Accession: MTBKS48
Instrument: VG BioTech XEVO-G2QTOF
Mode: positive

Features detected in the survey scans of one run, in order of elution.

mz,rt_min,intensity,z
231.103,11.07,9.7e2,-
633.410,11.07,5.7e2,-
537.169,11.07,4.5e2,-
422.395,11.08,6.4e2,-
642.454,11.08,6.0e2,-
423.391,11.08,6.0e2,-
742.516,11.08,5.1e2,-
687.512,11.08,4.7e2,-
536.175,11.08,5.9e2,-
328.266,11.08,4.9e2,-
635.417,11.08,5.6e2,-
315.199,11.08,5.1e2,-
487.300,11.08,4.7e2,-
467.410,11.08,4.7e2,-
255.231,11.08,4.5e2,-
663.412,11.08,4.0e2,-
377.328,11.08,8.6e2,-
378.262,11.08,8.0e2,-
231.139,11.08,5.6e2,-
559.097,11.08,4.3e2,-
421.360,11.08,4.3e2,-
443.269,11.08,4.2e2,-
742.495,11.08,3.9e2,-
510.434,11.09,8.1e2,-
188.957,11.09,9.8e2,-
623.433,11.09,7.4e2,1
399.250,11.09,5.7e2,-
305.176,11.09,4.2e2,-
338.342,11.09,1.0e3,-
443.278,11.09,9.0e2,1
600.403,11.09,7.3e2,-
623.243,11.09,7.0e2,-
283.266,11.09,4.9e2,-
623.419,11.09,4.9e2,-
583.439,11.09,4.8e2,-
741.513,11.09,4.5e2,-
742.525,11.09,4.3e2,-
681.406,11.09,9.5e2,-
754.538,11.09,4.9e2,-
679.435,11.10,6.7e2,-
415.279,11.10,5.5e2,-
558.086,11.10,5.0e2,-
631.398,11.10,4.4e2,-
85.078,11.10,4.1e2,-
255.235,11.10,6.1e2,-
661.417,11.10,4.5e2,-
756.533,11.10,4.4e2,-
653.357,11.10,4.1e2,-
617.419,11.10,7.0e2,-
450.384,11.10,4.8e2,-
378.263,11.10,6.7e2,-
635.411,11.10,6.4e2,1
408.300,11.10,4.7e2,-
101.073,11.10,4.5e2,-
402.200,11.10,4.8e2,-
610.273,11.11,7.0e2,-
281.154,11.11,6.1e2,-
591.384,11.11,5.1e2,-
547.367,11.11,4.3e2,-
413.362,11.11,1.1e3,-
203.109,11.11,7.9e2,-
608.261,11.11,4.7e2,-
102.128,11.11,6.6e2,-
635.419,11.11,5.3e2,-
203.106,11.11,5.7e2,-
754.510,11.11,4.3e2,-
171.146,11.11,4.2e2,-
662.412,11.11,4.2e2,-
681.410,11.12,9.4e2,-
761.481,11.12,7.3e2,-
157.102,11.12,4.8e2,-
783.477,11.12,4.6e2,-
607.258,11.12,4.3e2,-
626.269,11.12,8.3e2,-
547.361,11.12,6.4e2,-
260.174,11.12,7.0e2,-
544.329,11.12,3.9e2,-
633.420,11.12,5.3e2,-
104.108,11.12,4.1e2,-
466.415,11.12,7.4e2,-
773.393,11.12,5.2e2,-
806.544,11.13,9.9e2,1
761.491,11.13,8.3e2,1
610.289,11.13,4.6e2,-
582.430,11.13,1.1e3,-
716.573,11.13,5.7e2,1
459.309,11.13,1.1e3,-
624.293,11.13,5.7e2,-
610.265,11.13,5.3e2,-
754.530,11.13,4.9e2,-
207.118,11.13,3.9e2,-
609.459,11.13,3.9e2,-
601.424,11.13,5.8e2,-
660.241,11.14,7.8e2,-
624.274,11.14,6.0e2,-
263.146,11.14,1.1e3,-
337.222,11.14,9.0e2,-
661.411,11.14,6.6e2,-
415.282,11.14,5.6e2,-
683.437,11.14,4.5e2,-
196.068,11.14,4.1e2,-
466.409,11.14,7.6e2,-
482.401,11.14,3.9e2,-
371.259,11.14,7.0e2,-
85.077,11.14,5.2e2,-
231.100,11.14,4.8e2,-
315.195,11.14,4.0e2,-
653.265,11.14,4.7e2,-
377.330,11.14,4.7e2,-
503.332,11.15,5.1e2,1
655.407,11.15,4.1e2,-
207.116,11.15,4.0e2,-
584.440,11.15,9.7e2,-
624.283,11.15,1.1e3,-
371.253,11.15,5.7e2,-
609.462,11.15,5.4e2,-
653.382,11.15,9.0e2,1
745.486,11.15,6.5e2,-
459.297,11.15,4.2e2,-
1279.493,11.15,5.5e2,-
378.264,11.15,4.9e2,-
806.539,11.15,4.7e2,-
661.232,11.16,8.0e2,1
260.169,11.16,5.4e2,-
313.273,11.16,5.1e2,-
394.333,11.16,4.6e2,-
1241.547,11.16,8.1e2,-
845.487,11.16,6.0e2,-
597.407,11.16,3.9e2,-
745.493,11.17,5.6e2,-
284.291,11.17,6.1e2,-
196.064,11.17,5.2e2,-
581.408,11.17,4.5e2,-
754.511,11.17,4.1e2,-
547.352,11.17,4.1e2,-
845.478,11.17,9.0e2,1
149.931,11.17,8.7e2,-
803.442,11.17,6.7e2,-
337.213,11.17,6.2e2,-
260.174,11.17,5.9e2,-
383.212,11.17,4.1e2,-
608.258,11.17,7.1e2,-
379.283,11.17,6.0e2,-
655.393,11.17,4.9e2,-
101.071,11.17,4.4e2,-
287.164,11.17,7.8e2,-
641.293,11.17,4.2e2,-
817.437,11.17,4.1e2,-
661.220,11.18,5.0e2,-
808.569,11.18,4.7e2,-
669.296,11.18,4.7e2,1
171.151,11.18,4.3e2,-
263.240,11.18,3.9e2,-
754.527,11.18,4.7e2,-
383.220,11.18,8.5e2,-
817.449,11.18,7.2e2,-
248.244,11.18,4.4e2,-
322.274,11.18,3.8e2,-
647.225,11.18,7.2e2,1
817.467,11.18,5.3e2,-
617.420,11.18,5.0e2,1
104.107,11.18,5.7e2,-
655.405,11.18,3.9e2,-
459.310,11.18,5.4e2,-
260.173,11.18,5.4e2,-
655.391,11.18,4.7e2,-
601.419,11.19,8.9e2,-
989.532,11.19,4.3e2,-
802.473,11.19,7.9e2,-
601.424,11.19,7.1e2,-
653.381,11.19,4.1e2,-
641.295,11.19,1.1e3,-
392.289,11.19,6.0e2,-
223.065,11.19,4.6e2,-
102.130,11.19,4.6e2,-
620.258,11.20,4.2e2,-
235.149,11.20,4.0e2,-
503.336,11.20,4.8e2,-
415.285,11.20,4.2e2,-
642.315,11.20,4.1e2,-
613.410,11.21,5.7e2,-
1066.693,11.21,4.8e2,-
265.257,11.21,3.9e2,-
576.106,11.21,6.3e2,-
459.312,11.21,4.6e2,-
641.307,11.21,4.2e2,-
802.458,11.21,1.2e3,-
375.176,11.21,5.0e2,-
381.244,11.21,8.5e2,-
1089.643,11.21,3.9e2,-
615.417,11.22,1.1e3,-
1089.615,11.22,8.7e2,-
609.284,11.22,6.1e2,-
181.122,11.22,4.4e2,-
287.159,11.22,3.9e2,-
803.451,11.22,4.0e2,-
661.415,11.22,1.0e3,-
695.210,11.22,4.4e2,-
642.280,11.22,4.0e2,-
608.261,11.22,1.1e3,-
